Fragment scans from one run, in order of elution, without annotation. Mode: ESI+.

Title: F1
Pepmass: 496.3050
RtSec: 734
peak_list:
- [133.0873, 100]

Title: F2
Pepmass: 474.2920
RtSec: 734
peak_list:
- [89.0625, 39]
- [133.0920, 37]
- [145.0934, 45]
- [164.1435, 32]
- [175.1107, 36]
- [192.8994, 37]
- [203.0455, 100]
- [207.0757, 32]
- [223.0952, 41]
- [249.1548, 37]
- [254.9528, 34]
- [307.1368, 59]
- [357.2083, 82]
- [389.2151, 36]
- [416.1880, 43]
- [435.2765, 36]
- [446.2624, 36]
- [459.9891, 61]

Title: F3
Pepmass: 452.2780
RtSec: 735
peak_list:
- [123.1230, 41]
- [124.0806, 26]
- [135.1146, 25]
- [138.9679, 24]
- [177.1159, 61]
- [178.1167, 26]
- [210.1213, 36]
- [224.0147, 29]
- [229.1573, 26]
- [272.2748, 24]
- [276.1501, 22]
- [351.1448, 24]
- [370.3294, 46]
- [371.1682, 28]
- [376.9613, 28]
- [389.1868, 53]
- [412.2903, 53]
- [419.3216, 100]

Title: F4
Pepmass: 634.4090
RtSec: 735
peak_list:
- [59.0563, 41]
- [307.2518, 28]
- [328.1486, 31]
- [341.8779, 41]
- [342.3604, 38]
- [345.0648, 56]
- [345.1862, 39]
- [346.9925, 30]
- [358.8558, 52]
- [429.2998, 33]
- [454.7897, 70]
- [474.3217, 28]
- [482.4572, 28]
- [558.3674, 28]
- [572.4341, 48]
- [577.4038, 62]
- [612.0575, 41]
- [619.7225, 100]

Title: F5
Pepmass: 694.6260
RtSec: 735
peak_list:
- [133.0837, 19]
- [207.0663, 12]
- [282.0244, 11]
- [309.2743, 68]
- [309.2871, 21]
- [310.2844, 26]
- [311.2978, 100]
- [311.3155, 49]
- [312.2983, 49]
- [327.2197, 9]
- [340.3392, 9]
- [348.2868, 13]
- [422.1342, 11]
- [426.2107, 25]
- [608.8263, 11]
- [612.9203, 11]
- [633.9539, 10]
- [636.1137, 10]

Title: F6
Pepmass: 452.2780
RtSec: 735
peak_list:
- [83.0855, 30]
- [89.0639, 33]
- [96.9256, 40]
- [107.9688, 53]
- [133.0822, 62]
- [171.0036, 32]
- [200.0612, 33]
- [210.0223, 40]
- [230.1838, 32]
- [287.1584, 35]
- [371.1604, 38]
- [371.1754, 100]
- [371.3151, 48]
- [411.2303, 29]
- [411.2715, 96]

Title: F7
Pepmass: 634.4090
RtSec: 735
peak_list:
- [159.1413, 31]
- [165.1292, 29]
- [231.1720, 34]
- [278.9006, 29]
- [302.9609, 27]
- [435.1087, 39]
- [465.8116, 34]
- [490.5918, 51]
- [523.1985, 34]
- [536.3258, 46]
- [546.2516, 41]
- [571.3815, 33]
- [606.3646, 63]
- [606.7194, 37]
- [612.0671, 41]
- [612.3823, 30]
- [629.3757, 100]
- [632.1335, 33]

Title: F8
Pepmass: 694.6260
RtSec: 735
peak_list:
- [115.0847, 11]
- [261.0190, 7]
- [309.2787, 50]
- [309.2925, 25]
- [310.2773, 25]
- [311.2973, 100]
- [312.3002, 27]
- [325.2057, 8]
- [395.0000, 11]
- [455.9819, 8]
- [461.2613, 9]
- [496.1709, 10]
- [552.4306, 8]
- [553.4493, 8]
- [593.0576, 9]
- [609.4114, 7]
- [635.4459, 17]
- [669.9559, 7]

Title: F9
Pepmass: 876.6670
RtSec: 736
peak_list:
- [89.0640, 16]
- [113.1312, 7]
- [133.0849, 17]
- [175.0933, 7]
- [177.1104, 8]
- [219.1222, 11]
- [223.1596, 7]
- [313.3198, 11]
- [357.3353, 16]
- [401.3831, 8]
- [500.2561, 5]
- [504.3193, 5]
- [746.6365, 7]
- [758.1668, 21]
- [859.6402, 28]
- [860.6281, 12]
- [861.8578, 5]
- [876.6708, 100]

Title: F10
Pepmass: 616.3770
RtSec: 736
peak_list:
- [110.0583, 57]
- [115.0778, 83]
- [208.1870, 86]
- [211.1091, 69]
- [258.8157, 57]
- [282.1956, 69]
- [289.0385, 86]
- [292.2133, 100]
- [300.7268, 57]
- [404.9431, 69]
- [408.0376, 60]
- [459.8847, 60]
- [485.5420, 71]
- [517.0811, 77]
- [574.3653, 60]
- [576.3678, 66]
- [583.9023, 63]
- [611.6973, 97]

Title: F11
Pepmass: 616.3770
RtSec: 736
peak_list:
- [106.0786, 33]
- [117.0851, 38]
- [133.0901, 78]
- [207.1311, 47]
- [213.0904, 100]
- [247.0589, 45]
- [252.8760, 32]
- [269.8721, 98]
- [316.2929, 42]
- [344.9202, 33]
- [371.1891, 33]
- [389.2419, 42]
- [445.7888, 32]
- [479.8864, 53]
- [511.2835, 60]
- [575.2794, 40]
- [583.3511, 42]
- [598.3298, 100]

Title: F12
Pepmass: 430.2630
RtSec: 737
peak_list:
- [144.9945, 51]
- [147.0027, 38]
- [177.0527, 100]
- [184.8848, 34]
- [219.1062, 51]
- [289.2266, 47]
- [363.1680, 74]
- [366.1811, 47]
- [389.2611, 36]
- [389.2788, 34]
- [390.2886, 40]
- [390.3337, 68]
- [405.4276, 45]

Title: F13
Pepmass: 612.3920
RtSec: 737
peak_list:
- [117.0911, 33]
- [128.0702, 33]
- [131.0666, 46]
- [145.1225, 46]
- [165.1179, 42]
- [240.1565, 42]
- [256.2334, 42]
- [291.2293, 35]
- [310.2159, 35]
- [334.2080, 100]
- [336.2352, 47]
- [399.0762, 32]
- [413.9679, 68]
- [446.8130, 49]
- [530.3965, 42]
- [544.1573, 39]
- [567.3845, 40]
- [592.3909, 58]

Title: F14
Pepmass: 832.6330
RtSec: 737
peak_list:
- [89.0644, 33]
- [133.0811, 10]
- [133.0911, 47]
- [177.1085, 11]
- [177.1161, 10]
- [266.1708, 10]
- [309.1980, 20]
- [311.3051, 8]
- [313.2954, 11]
- [357.3236, 9]
- [412.4364, 15]
- [490.4242, 15]
- [503.3248, 9]
- [509.9192, 12]
- [573.5079, 8]
- [815.6172, 45]
- [816.6345, 25]
- [832.6435, 100]

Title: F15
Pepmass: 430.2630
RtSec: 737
peak_list:
- [111.1170, 65]
- [148.0751, 60]
- [149.0595, 55]
- [158.9682, 63]
- [199.0002, 70]
- [261.1139, 53]
- [277.1512, 50]
- [286.8485, 82]
- [299.1312, 50]
- [306.2204, 100]
- [311.2948, 53]
- [344.3679, 53]
- [389.1967, 53]
- [389.2814, 90]
- [389.3335, 60]
- [390.3235, 50]
- [391.2136, 50]
- [430.2650, 65]

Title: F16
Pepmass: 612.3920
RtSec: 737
peak_list:
- [117.0898, 100]
- [129.0879, 44]
- [131.0766, 51]
- [175.1185, 67]
- [209.0773, 46]
- [237.1623, 49]
- [406.3160, 44]
- [428.7010, 38]
- [443.3235, 74]
- [471.3589, 67]
- [481.9537, 41]
- [490.8041, 66]
- [518.8572, 79]
- [537.3469, 49]
- [553.4536, 80]
- [555.3530, 34]
- [583.8761, 59]
- [610.6519, 54]

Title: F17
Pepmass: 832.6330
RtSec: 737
peak_list:
- [89.0560, 8]
- [89.0595, 16]
- [117.0971, 7]
- [133.0832, 18]
- [133.0950, 28]
- [177.1136, 21]
- [177.1208, 11]
- [221.1513, 6]
- [265.1578, 8]
- [265.1744, 6]
- [313.3118, 16]
- [313.3221, 10]
- [357.3329, 8]
- [798.2534, 11]
- [815.5914, 9]
- [815.6174, 23]
- [816.5933, 8]
- [832.6404, 100]

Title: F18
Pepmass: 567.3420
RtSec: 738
peak_list:
- [69.0703, 38]
- [152.1138, 64]
- [170.0285, 33]
- [185.1494, 44]
- [191.0755, 100]
- [219.1754, 33]
- [277.1743, 42]
- [278.1817, 36]
- [286.8356, 42]
- [299.2552, 45]
- [318.2492, 45]
- [389.2196, 55]
- [430.1226, 35]
- [456.7886, 36]
- [479.3315, 42]
- [484.9832, 47]
- [491.9423, 38]
- [531.0613, 40]

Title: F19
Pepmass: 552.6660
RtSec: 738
peak_list:
- [130.0410, 35]
- [224.1615, 21]
- [226.1537, 30]
- [254.1927, 21]
- [255.0952, 21]
- [315.2876, 23]
- [325.1926, 23]
- [380.2196, 21]
- [380.2698, 23]
- [384.2036, 24]
- [409.2795, 46]
- [455.2949, 22]
- [471.2487, 30]
- [471.2890, 34]
- [477.4883, 29]
- [479.4067, 21]
- [493.3926, 100]
- [523.2700, 21]

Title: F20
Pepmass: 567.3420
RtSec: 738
peak_list:
- [133.0873, 49]
- [152.1057, 51]
- [175.1429, 87]
- [233.9117, 64]
- [252.1867, 49]
- [263.1721, 87]
- [279.1371, 51]
- [313.3056, 95]
- [326.2577, 54]
- [327.1612, 100]
- [327.1970, 46]
- [334.8976, 46]
- [367.9948, 46]
- [401.0143, 82]
- [412.2448, 49]
- [444.7943, 54]
- [447.1751, 46]
- [539.3327, 69]

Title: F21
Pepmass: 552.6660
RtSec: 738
peak_list:
- [109.0653, 51]
- [180.1143, 38]
- [227.1102, 40]
- [244.8779, 45]
- [257.2457, 72]
- [281.8469, 38]
- [283.8460, 40]
- [333.2403, 64]
- [351.2201, 47]
- [355.0704, 47]
- [427.1996, 57]
- [429.3363, 43]
- [508.2824, 45]
- [510.4288, 43]
- [511.3511, 100]
- [517.4033, 51]
- [526.3450, 49]
- [550.7570, 53]

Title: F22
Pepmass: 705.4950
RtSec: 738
peak_list:
- [117.0911, 75]
- [174.0297, 58]
- [241.1171, 52]
- [288.1839, 44]
- [295.1739, 46]
- [315.2235, 63]
- [390.2242, 46]
- [390.2690, 100]
- [439.1791, 52]
- [473.4891, 67]
- [485.3213, 75]
- [649.9390, 44]
- [674.0278, 60]
- [685.6631, 85]

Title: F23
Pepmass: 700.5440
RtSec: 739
peak_list:
- [81.0748, 19]
- [117.0953, 32]
- [131.0657, 22]
- [155.1761, 50]
- [177.1095, 37]
- [221.1362, 33]
- [265.1673, 30]
- [276.2283, 20]
- [313.3017, 40]
- [387.9599, 29]
- [395.2534, 58]
- [459.2817, 35]
- [617.8760, 27]
- [672.0659, 40]
- [683.5193, 62]
- [683.5471, 56]
- [684.5458, 63]
- [700.5506, 100]

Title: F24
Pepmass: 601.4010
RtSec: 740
peak_list:
- [117.0845, 42]
- [117.0930, 50]
- [157.1112, 72]
- [160.1428, 38]
- [175.1335, 39]
- [175.1411, 65]
- [255.1680, 53]
- [311.2947, 72]
- [313.2744, 43]
- [329.0951, 100]
- [349.2572, 67]
- [361.2940, 65]
- [376.9604, 72]
- [389.2546, 60]
- [439.3410, 98]
- [466.4180, 80]
- [536.4117, 60]
- [538.3397, 50]

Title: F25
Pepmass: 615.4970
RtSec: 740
peak_list:
- [115.0816, 90]
- [134.0947, 31]
- [210.1228, 36]
- [252.0780, 36]
- [266.1633, 31]
- [278.1299, 34]
- [278.1701, 30]
- [313.2756, 100]
- [335.1196, 37]
- [343.1538, 31]
- [405.2047, 31]
- [434.7488, 31]
- [484.2899, 52]
- [527.0026, 31]
- [533.9331, 30]
- [540.3166, 31]
- [555.4704, 31]
- [597.0487, 43]

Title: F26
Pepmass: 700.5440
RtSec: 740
peak_list:
- [89.0597, 87]
- [117.0938, 19]
- [133.0783, 14]
- [133.0879, 51]
- [177.1112, 100]
- [221.1386, 20]
- [270.2849, 14]
- [313.3127, 21]
- [314.3044, 13]
- [353.2197, 14]
- [357.3481, 14]
- [397.2476, 19]
- [420.3780, 23]
- [453.1168, 24]
- [679.4471, 16]
- [683.5373, 21]
- [683.5542, 31]
- [684.5377, 30]

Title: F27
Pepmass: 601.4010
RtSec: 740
peak_list:
- [89.0609, 37]
- [90.9872, 66]
- [99.0740, 34]
- [117.0931, 35]
- [157.1338, 49]
- [167.1172, 41]
- [176.1388, 100]
- [266.1812, 86]
- [269.1933, 53]
- [389.2400, 41]
- [391.1896, 56]
- [408.0159, 49]
- [417.3406, 44]
- [458.9089, 66]
- [488.3231, 41]
- [541.3730, 42]
- [553.3659, 41]
- [584.5742, 47]

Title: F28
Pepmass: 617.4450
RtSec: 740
peak_list:
- [477.2514, 91]
- [559.3714, 100]

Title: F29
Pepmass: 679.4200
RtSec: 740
peak_list:
- [151.0840, 39]
- [177.1184, 37]
- [190.1313, 32]
- [216.9535, 55]
- [223.1472, 100]
- [259.0900, 32]
- [293.1335, 37]
- [381.2576, 37]
- [390.8345, 37]
- [477.2880, 48]
- [535.9547, 41]
- [555.3014, 39]
- [561.3577, 34]
- [579.7618, 37]
- [604.3348, 55]
- [624.4033, 54]
- [651.0547, 48]
- [668.8777, 61]

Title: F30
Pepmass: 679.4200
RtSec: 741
peak_list:
- [133.0907, 3]
- [192.1122, 5]
- [203.1687, 2]
- [210.9815, 5]
- [272.9514, 3]
- [313.2055, 2]
- [327.9995, 3]
- [397.2105, 3]
- [434.8896, 2]
- [475.2207, 3]
- [548.3029, 3]
- [623.3799, 2]
- [661.9608, 3]
- [679.4294, 100]

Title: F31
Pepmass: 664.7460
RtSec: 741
peak_list:
- [104.9982, 50]
- [117.0950, 61]
- [236.1724, 47]
- [292.1153, 61]
- [311.2936, 55]
- [322.1158, 68]
- [341.0385, 68]
- [375.0590, 53]
- [385.2364, 47]
- [388.2492, 74]
- [417.9395, 100]
- [471.0568, 47]
- [498.2230, 63]
- [573.7918, 58]
- [602.2794, 58]
- [604.4014, 53]
- [619.3947, 61]
- [653.6904, 53]

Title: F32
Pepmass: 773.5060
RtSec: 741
peak_list:
- [117.0966, 1]
- [273.1817, 1]
- [279.0271, 2]
- [355.1232, 1]
- [365.1405, 1]
- [404.0934, 1]
- [448.0854, 1]
- [485.0429, 1]
- [487.8786, 1]
- [489.0059, 1]
- [556.9244, 1]
- [594.1262, 1]
- [618.5626, 2]
- [663.1727, 1]
- [744.5147, 3]
- [759.6845, 1]
- [771.6593, 2]
- [773.5131, 100]

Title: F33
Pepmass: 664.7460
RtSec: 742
peak_list:
- [150.1232, 27]
- [171.1157, 14]
- [261.2252, 18]
- [340.2024, 17]
- [361.3126, 15]
- [365.2479, 14]
- [460.3110, 20]
- [536.3416, 19]
- [542.8545, 19]
- [597.3317, 12]
- [604.4388, 15]
- [606.3597, 20]
- [608.4069, 14]
- [625.5183, 14]
- [631.4326, 25]
- [634.9225, 15]
- [660.7498, 20]
- [664.7424, 100]

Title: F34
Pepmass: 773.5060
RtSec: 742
peak_list:
- [115.1144, 1]
- [120.0854, 2]
- [158.0939, 2]
- [292.1740, 2]
- [414.3657, 3]
- [465.3326, 1]
- [518.3411, 1]
- [533.6523, 1]
- [657.2468, 2]
- [675.4343, 2]
- [732.3456, 2]
- [732.9620, 2]
- [733.3583, 2]
- [736.4971, 2]
- [750.4849, 2]
- [759.0410, 3]
- [759.7028, 4]
- [773.5092, 100]

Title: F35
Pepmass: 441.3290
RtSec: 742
peak_list:
- [71.7935, 100]
- [71.8797, 4]

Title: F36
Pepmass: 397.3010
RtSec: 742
peak_list:
- [95.0873, 65]
- [172.0318, 32]
- [202.9977, 32]
- [210.9981, 32]
- [222.1434, 35]
- [261.1485, 60]
- [267.1271, 39]
- [273.1364, 47]
- [287.0192, 33]
- [295.2461, 40]
- [326.1771, 70]
- [328.2649, 37]
- [339.1434, 100]
- [357.1490, 32]
- [379.3445, 35]

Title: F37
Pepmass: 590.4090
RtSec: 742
peak_list:
- [87.0496, 26]
- [90.9816, 23]
- [95.0504, 20]
- [108.0922, 84]
- [115.0724, 21]
- [117.0894, 100]
- [187.0335, 21]
- [233.1740, 19]
- [277.0926, 21]
- [290.1905, 23]
- [311.1330, 21]
- [364.3002, 36]
- [411.1737, 20]
- [439.7887, 22]
- [441.0941, 27]
- [443.2556, 24]
- [487.4542, 31]
- [555.4186, 41]

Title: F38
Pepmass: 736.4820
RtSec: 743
peak_list:
- [150.1148, 1]
- [186.0678, 1]
- [216.9196, 1]
- [363.8343, 3]
- [456.1978, 1]
- [509.2815, 1]
- [520.2977, 1]
- [535.6216, 1]
- [585.5637, 1]
- [614.0071, 2]
- [628.4105, 2]
- [646.4854, 1]
- [683.3257, 1]
- [690.4819, 1]
- [696.3367, 1]
- [700.3916, 1]
- [709.3569, 2]
- [736.4877, 100]

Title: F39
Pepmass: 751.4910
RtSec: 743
peak_list:
- [115.0794, 57]
- [357.1720, 78]
- [403.3151, 53]
- [422.7226, 47]
- [426.3059, 47]
- [438.8174, 59]
- [453.1174, 78]
- [524.0804, 90]
- [663.4717, 69]
- [669.0045, 55]
- [675.3898, 49]
- [677.3983, 51]
- [680.0906, 51]
- [685.9246, 65]
- [707.4022, 53]
- [711.4684, 100]
- [729.2793, 59]
- [734.7744, 51]

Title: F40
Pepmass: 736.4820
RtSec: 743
peak_list:
- [124.0868, 1]
- [177.1377, 2]
- [185.0423, 1]
- [226.9499, 1]
- [252.1509, 1]
- [255.2254, 2]
- [263.1201, 1]
- [288.1660, 2]
- [309.2743, 1]
- [466.2356, 1]
- [488.1017, 1]
- [585.2457, 1]
- [645.0919, 2]
- [660.4243, 1]
- [663.4074, 1]
- [696.4540, 1]
- [702.9286, 1]
- [736.4907, 100]

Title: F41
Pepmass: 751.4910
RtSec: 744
peak_list:
- [263.1293, 2]
- [355.1501, 2]
- [451.3082, 2]
- [453.7649, 3]
- [464.3149, 2]
- [473.3514, 2]
- [488.0722, 2]
- [494.7187, 3]
- [514.9261, 2]
- [522.3089, 2]
- [525.3006, 2]
- [568.9352, 2]
- [588.3784, 2]
- [652.5453, 2]
- [711.3672, 2]
- [718.4319, 2]
- [733.4052, 2]
- [751.4995, 100]

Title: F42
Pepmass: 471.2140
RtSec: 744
peak_list:
- [142.9390, 100]
- [169.0810, 18]
- [195.1629, 17]
- [208.0976, 22]
- [214.9779, 46]
- [217.0774, 22]
- [225.1627, 16]
- [236.9140, 16]
- [290.1090, 21]
- [315.1505, 32]
- [343.2729, 58]
- [347.2498, 17]
- [348.1983, 38]
- [355.0782, 18]
- [391.2887, 33]
- [431.2878, 35]
- [431.3572, 41]
- [438.1719, 17]

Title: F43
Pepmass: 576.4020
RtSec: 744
peak_list:
- [171.1262, 5]
- [233.1363, 3]
- [250.1459, 15]
- [306.8423, 3]
- [337.0657, 3]
- [359.2054, 4]
- [370.1401, 3]
- [422.8242, 5]
- [424.3558, 3]
- [442.2773, 5]
- [450.2124, 3]
- [462.2572, 5]
- [466.5620, 3]
- [507.4754, 3]
- [535.3683, 4]
- [540.3439, 3]
- [540.3782, 4]
- [576.4075, 100]

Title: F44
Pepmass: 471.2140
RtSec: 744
peak_list:
- [189.1313, 50]
- [197.1612, 100]
- [286.0948, 62]
- [304.9382, 52]
- [347.2196, 52]
- [369.0756, 64]
- [389.2996, 48]
- [390.2785, 44]
- [415.2242, 66]
- [425.2331, 44]
- [430.2286, 62]
- [430.2554, 46]
- [430.3249, 54]
- [430.3681, 74]
- [431.2084, 52]
- [431.3514, 52]
- [431.3781, 48]
- [453.4028, 44]

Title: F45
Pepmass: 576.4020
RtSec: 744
peak_list:
- [149.1318, 36]
- [173.1374, 100]
- [211.0558, 60]
- [239.1488, 49]
- [251.1515, 100]
- [252.9014, 36]
- [256.8232, 58]
- [263.0221, 36]
- [264.1617, 71]
- [266.1618, 76]
- [268.1525, 44]
- [447.2955, 36]
- [461.2440, 51]
- [494.9519, 36]
- [495.2877, 42]
- [517.4260, 47]
- [559.3702, 38]
- [559.4858, 60]

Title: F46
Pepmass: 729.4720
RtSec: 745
peak_list:
- [117.0900, 2]
- [207.1079, 2]
- [263.9254, 1]
- [376.3122, 1]
- [383.2259, 1]
- [415.2779, 2]
- [420.1137, 1]
- [424.3480, 1]
- [434.3316, 1]
- [458.2819, 2]
- [459.2540, 2]
- [491.0938, 1]
- [579.3569, 2]
- [625.1360, 2]
- [653.3495, 1]
- [660.9440, 2]
- [721.4571, 2]
- [729.4822, 100]

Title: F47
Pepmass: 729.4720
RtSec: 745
peak_list:
- [229.1405, 7]
- [231.1539, 7]
- [237.8982, 11]
- [238.9521, 6]
- [267.9519, 8]
- [356.0337, 7]
- [359.2259, 7]
- [413.2038, 7]
- [457.1948, 7]
- [564.0384, 13]
- [612.7974, 10]
- [613.4941, 19]
- [648.9289, 13]
- [667.2139, 8]
- [686.5191, 8]
- [701.9360, 8]
- [703.4044, 14]
- [729.4620, 100]

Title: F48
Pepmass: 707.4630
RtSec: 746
peak_list:
- [116.0855, 28]
- [117.0955, 100]
- [157.1302, 50]
- [203.1285, 27]
- [209.0954, 24]
- [215.0978, 73]
- [283.2559, 26]
- [363.1644, 36]
- [379.3194, 38]
- [473.4626, 27]
- [515.9491, 27]
- [525.2935, 32]
- [532.8046, 27]
- [587.4205, 52]
- [609.0266, 25]
- [649.3091, 25]
- [672.7216, 32]
- [688.1345, 32]

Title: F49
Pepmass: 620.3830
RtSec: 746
peak_list:
- [112.9469, 32]
- [117.0920, 36]
- [175.1403, 64]
- [181.0856, 67]
- [231.0688, 39]
- [233.1839, 43]
- [264.2103, 29]
- [273.1375, 32]
- [274.9812, 32]
- [281.1767, 29]
- [301.2177, 36]
- [467.3221, 38]
- [507.0593, 30]
- [530.4320, 39]
- [553.3763, 30]
- [574.3085, 100]
- [575.4705, 52]
- [603.1345, 35]

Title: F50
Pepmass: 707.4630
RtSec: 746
peak_list:
- [99.0880, 2]
- [133.1001, 2]
- [190.1271, 1]
- [199.0054, 1]
- [265.1672, 1]
- [357.0563, 1]
- [361.3113, 2]
- [383.1641, 1]
- [398.9012, 1]
- [415.2268, 2]
- [458.8591, 1]
- [506.2184, 1]
- [566.9795, 3]
- [625.5714, 1]
- [636.3595, 4]
- [641.4212, 1]
- [643.4673, 1]
- [707.4696, 100]

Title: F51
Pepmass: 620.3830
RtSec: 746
peak_list:
- [166.0899, 57]
- [183.2117, 86]
- [188.1026, 57]
- [227.0455, 51]
- [239.0971, 100]
- [247.0924, 70]
- [317.2019, 51]
- [321.0599, 89]
- [339.9248, 51]
- [342.8509, 51]
- [365.2151, 65]
- [366.8072, 76]
- [461.2691, 51]
- [475.3903, 57]
- [484.9989, 65]
- [537.2438, 57]
- [580.3318, 78]
- [598.6941, 59]

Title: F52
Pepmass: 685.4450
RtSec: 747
peak_list:
- [59.0511, 100]
- [103.0374, 33]
- [117.0900, 32]
- [133.0821, 32]
- [162.9377, 38]
- [251.1254, 37]
- [355.0134, 32]
- [383.0576, 32]
- [406.1823, 35]
- [407.3036, 41]
- [413.2936, 54]
- [415.3010, 71]
- [479.0264, 44]
- [486.1486, 32]
- [546.2505, 43]
- [603.2685, 32]
- [657.4019, 32]
- [672.4404, 35]

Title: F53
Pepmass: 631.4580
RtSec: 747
peak_list:
- [170.9736, 20]
- [193.1252, 25]
- [198.8640, 24]
- [247.1940, 18]
- [263.9165, 26]
- [315.1949, 18]
- [339.2337, 49]
- [401.2868, 22]
- [420.3672, 20]
- [423.7448, 31]
- [458.3431, 43]
- [501.3145, 42]
- [507.3799, 100]
- [529.0472, 19]
- [550.2697, 23]
- [563.9211, 26]
- [579.2333, 26]
- [581.3136, 24]

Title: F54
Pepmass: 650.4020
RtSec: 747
peak_list:
- [200.0675, 30]
- [306.0928, 25]
- [320.8826, 34]
- [392.2067, 72]
- [451.2701, 27]
- [453.2637, 62]
- [466.3200, 33]
- [473.0944, 29]
- [505.2299, 100]
- [507.2720, 25]
- [578.2866, 30]
- [606.3622, 25]
- [609.4763, 61]
- [622.4050, 25]
- [623.3370, 38]
- [623.3533, 25]
- [630.2968, 47]
- [630.7319, 42]

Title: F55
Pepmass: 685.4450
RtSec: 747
peak_list:
- [103.0340, 36]
- [116.0855, 54]
- [150.0288, 42]
- [185.1143, 44]
- [234.1790, 52]
- [331.0230, 48]
- [385.7104, 48]
- [396.3346, 50]
- [407.3445, 100]
- [452.5490, 54]
- [486.4186, 52]
- [518.1382, 40]
- [589.4680, 38]
- [624.8137, 52]
- [636.4016, 64]
- [641.3199, 44]
- [650.9421, 52]
- [656.3469, 40]

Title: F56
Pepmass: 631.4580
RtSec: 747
peak_list:
- [71.0879, 4]
- [89.0632, 6]
- [103.0714, 4]
- [220.9793, 3]
- [261.0686, 3]
- [265.1659, 3]
- [366.9625, 4]
- [408.2704, 5]
- [551.0013, 7]
- [571.1848, 5]
- [590.2014, 3]
- [603.3194, 5]
- [631.4631, 100]

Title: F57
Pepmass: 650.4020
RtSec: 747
peak_list:
- [189.0120, 7]
- [215.1780, 9]
- [325.0607, 9]
- [361.2055, 7]
- [385.8607, 12]
- [423.2347, 7]
- [518.7355, 8]
- [539.2091, 7]
- [543.3521, 7]
- [588.1989, 35]
- [588.3729, 9]
- [589.4589, 7]
- [605.3578, 16]
- [614.3957, 10]
- [633.1010, 7]
- [633.4547, 12]
- [648.1662, 7]
- [650.3988, 100]

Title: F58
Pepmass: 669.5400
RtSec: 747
peak_list:
- [199.1430, 41]
- [223.8730, 41]
- [283.2595, 64]
- [299.2880, 45]
- [308.9999, 50]
- [359.0307, 100]
- [480.7613, 43]
- [481.3316, 48]
- [502.2997, 45]
- [535.6398, 55]
- [547.3746, 50]
- [554.1371, 41]
- [578.4650, 59]
- [585.3758, 57]
- [611.4073, 41]
- [625.3239, 41]
- [634.3884, 45]
- [636.3586, 66]

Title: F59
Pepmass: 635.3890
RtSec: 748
peak_list:
- [133.0912, 4]
- [198.1462, 4]
- [207.1004, 5]
- [219.1031, 4]
- [275.1547, 6]
- [290.1968, 4]
- [313.9804, 5]
- [325.1923, 6]
- [336.2129, 5]
- [353.2320, 4]
- [377.2467, 5]
- [406.2265, 4]
- [435.1400, 5]
- [445.2898, 8]
- [575.3426, 5]
- [608.3895, 19]
- [617.3494, 5]
- [635.3981, 100]

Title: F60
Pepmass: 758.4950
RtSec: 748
peak_list:
- [295.1137, 4]
- [310.9147, 5]
- [414.0812, 10]
- [432.2071, 8]
- [503.1092, 5]
- [562.5262, 5]
- [580.7952, 7]
- [723.4721, 4]
- [729.4492, 4]
- [729.4993, 6]
- [730.4009, 4]
- [730.4872, 4]
- [731.4628, 6]
- [738.6110, 6]
- [742.5635, 5]
- [750.4066, 6]
- [752.3452, 7]
- [758.4999, 100]

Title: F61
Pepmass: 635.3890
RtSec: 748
peak_list:
- [89.0598, 6]
- [233.1792, 5]
- [255.0730, 5]
- [327.1580, 8]
- [331.2348, 7]
- [335.0611, 5]
- [353.3174, 5]
- [401.7213, 6]
- [407.2921, 5]
- [410.3234, 6]
- [419.0834, 5]
- [423.9684, 15]
- [450.7161, 6]
- [560.8730, 5]
- [583.0483, 8]
- [607.3622, 11]
- [635.3962, 100]

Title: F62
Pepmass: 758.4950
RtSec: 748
peak_list:
- [157.1006, 3]
- [184.0878, 3]
- [203.1658, 2]
- [221.1809, 4]
- [250.1860, 3]
- [312.9745, 5]
- [373.2105, 3]
- [446.3008, 4]
- [468.2135, 3]
- [485.2301, 5]
- [523.6353, 2]
- [600.9473, 2]
- [611.8287, 4]
- [613.6303, 3]
- [661.4607, 2]
- [682.7194, 3]
- [724.4673, 2]
- [758.5018, 100]

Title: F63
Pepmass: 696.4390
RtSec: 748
peak_list:
- [117.1007, 8]
- [140.0711, 6]
- [156.1061, 4]
- [233.1757, 6]
- [238.8179, 4]
- [291.2235, 4]
- [311.2928, 100]
- [312.2910, 7]
- [312.3060, 11]
- [348.0659, 5]
- [377.3480, 6]
- [392.2814, 4]
- [405.2621, 10]
- [415.2815, 5]
- [452.8077, 5]
- [605.3969, 4]
- [622.8952, 5]
- [641.4327, 6]

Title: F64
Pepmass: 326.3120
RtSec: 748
peak_list:
- [88.1117, 6]
- [100.0782, 7]
- [113.0043, 5]
- [115.9727, 9]
- [121.0974, 5]
- [126.9705, 5]
- [155.0311, 6]
- [155.0853, 5]
- [158.1549, 6]
- [172.1776, 13]
- [199.0718, 5]
- [201.9021, 5]
- [252.1289, 5]
- [256.2674, 100]
- [267.2169, 6]
- [285.1073, 23]
- [286.0944, 5]
- [286.3091, 8]

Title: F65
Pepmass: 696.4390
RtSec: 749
peak_list:
- [157.0983, 8]
- [173.1198, 10]
- [176.1329, 7]
- [273.1612, 8]
- [276.0033, 8]
- [279.1808, 8]
- [299.2127, 10]
- [311.2910, 70]
- [311.3033, 100]
- [312.3076, 37]
- [393.7560, 13]
- [394.2415, 17]
- [555.4734, 9]
- [596.9891, 8]
- [608.2712, 11]
- [613.6296, 7]
- [674.1033, 11]
- [696.4471, 19]

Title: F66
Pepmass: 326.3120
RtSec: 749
peak_list:
- [88.0791, 34]
- [88.0850, 42]
- [88.1146, 27]
- [91.0541, 14]
- [97.1025, 15]
- [149.0896, 14]
- [213.1191, 21]
- [214.1625, 16]
- [215.2092, 14]
- [221.1471, 14]
- [229.2491, 19]
- [256.2625, 84]
- [256.2766, 100]
- [257.2709, 15]
- [270.2774, 15]
- [285.1013, 23]
- [311.1858, 16]
- [326.3125, 15]

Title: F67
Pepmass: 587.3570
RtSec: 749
peak_list:
- [115.0785, 70]
- [248.8706, 58]
- [269.0244, 61]
- [281.1862, 85]
- [321.1862, 64]
- [343.1964, 82]
- [388.1810, 61]
- [413.2727, 64]
- [438.7517, 61]
- [443.9397, 61]
- [457.1823, 67]
- [514.2842, 70]
- [521.8156, 58]
- [534.0208, 100]
- [570.4861, 67]
- [571.4482, 55]
- [584.8159, 55]

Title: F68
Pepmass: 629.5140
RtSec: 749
peak_list:
- [59.0535, 93]
- [107.9698, 34]
- [177.1158, 37]
- [179.1089, 21]
- [184.9784, 21]
- [254.1399, 24]
- [292.1863, 22]
- [292.2003, 100]
- [299.1861, 49]
- [326.3174, 39]
- [353.3364, 29]
- [376.2049, 20]
- [407.1145, 26]
- [417.0768, 37]
- [454.7852, 23]
- [551.3438, 22]
- [569.5073, 27]
- [583.8802, 34]

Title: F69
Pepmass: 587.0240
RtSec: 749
peak_list:
- [187.1595, 51]
- [227.2079, 27]
- [289.0896, 30]
- [334.9325, 27]
- [359.1947, 29]
- [370.1623, 50]
- [443.0047, 30]
- [459.7341, 69]
- [515.4117, 33]
- [524.4423, 33]
- [570.1852, 29]
- [571.4042, 32]
- [576.7426, 27]
- [587.0200, 100]

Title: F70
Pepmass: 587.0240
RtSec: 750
peak_list:
- [266.8424, 26]
- [268.2592, 22]
- [281.1316, 54]
- [293.0254, 24]
- [373.2267, 23]
- [504.9519, 27]
- [524.2294, 41]
- [542.3835, 24]
- [543.0036, 100]
- [569.3293, 28]
- [575.7014, 26]

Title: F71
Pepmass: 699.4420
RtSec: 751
peak_list:
- [133.0915, 63]
- [174.1315, 73]
- [271.1952, 46]
- [293.1677, 44]
- [305.1351, 44]
- [356.1937, 44]
- [359.2042, 44]
- [419.2347, 63]
- [429.3710, 51]
- [445.7558, 54]
- [482.2540, 59]
- [546.3302, 68]
- [616.9534, 51]
- [623.2702, 49]
- [631.4653, 49]
- [641.6914, 46]
- [681.5635, 100]
- [687.0665, 51]

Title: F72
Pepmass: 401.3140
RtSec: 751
peak_list:
- [81.0746, 33]
- [85.1051, 40]
- [95.0855, 69]
- [119.0875, 31]
- [123.1189, 32]
- [159.1210, 62]
- [161.0951, 53]
- [161.1338, 35]
- [163.1135, 32]
- [164.1220, 44]
- [184.9864, 35]
- [213.1658, 40]
- [215.1537, 44]
- [219.2232, 32]
- [337.7979, 32]
- [365.3261, 93]
- [383.3346, 100]
- [384.2817, 38]

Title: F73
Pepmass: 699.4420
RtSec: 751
peak_list:
- [90.9752, 46]
- [149.1406, 75]
- [216.1280, 37]
- [221.1429, 46]
- [262.9314, 42]
- [352.1475, 100]
- [383.1915, 35]
- [387.1207, 54]
- [519.8474, 35]
- [540.3250, 40]
- [562.5099, 38]
- [633.1480, 40]
- [663.4526, 35]
- [682.2715, 35]

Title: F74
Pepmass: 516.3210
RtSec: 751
peak_list:
- [158.9689, 38]
- [171.0016, 26]
- [171.1156, 29]
- [189.0497, 23]
- [193.1185, 23]
- [231.1893, 26]
- [273.1410, 26]
- [363.1807, 23]
- [376.0465, 25]
- [395.2030, 40]
- [428.1043, 23]
- [429.0825, 34]
- [459.3869, 56]
- [474.9792, 71]
- [475.2958, 25]
- [475.3150, 23]
- [481.3820, 100]

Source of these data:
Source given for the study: cover crops
Preparation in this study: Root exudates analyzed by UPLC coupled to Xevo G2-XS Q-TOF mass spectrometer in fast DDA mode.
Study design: Root exudates of about 19 cover crop species were profiled by untapped LC-MS/MS in data-dependent acquisition mode. Each species has about three replicates, alongside pooled QC and blank samples. The design supports comparing exudate profiles between species.
Sample: material: root exudate
Project: CoverCrop RootExudates LCMS/MS DDA
Tags: cover crops
MassIVE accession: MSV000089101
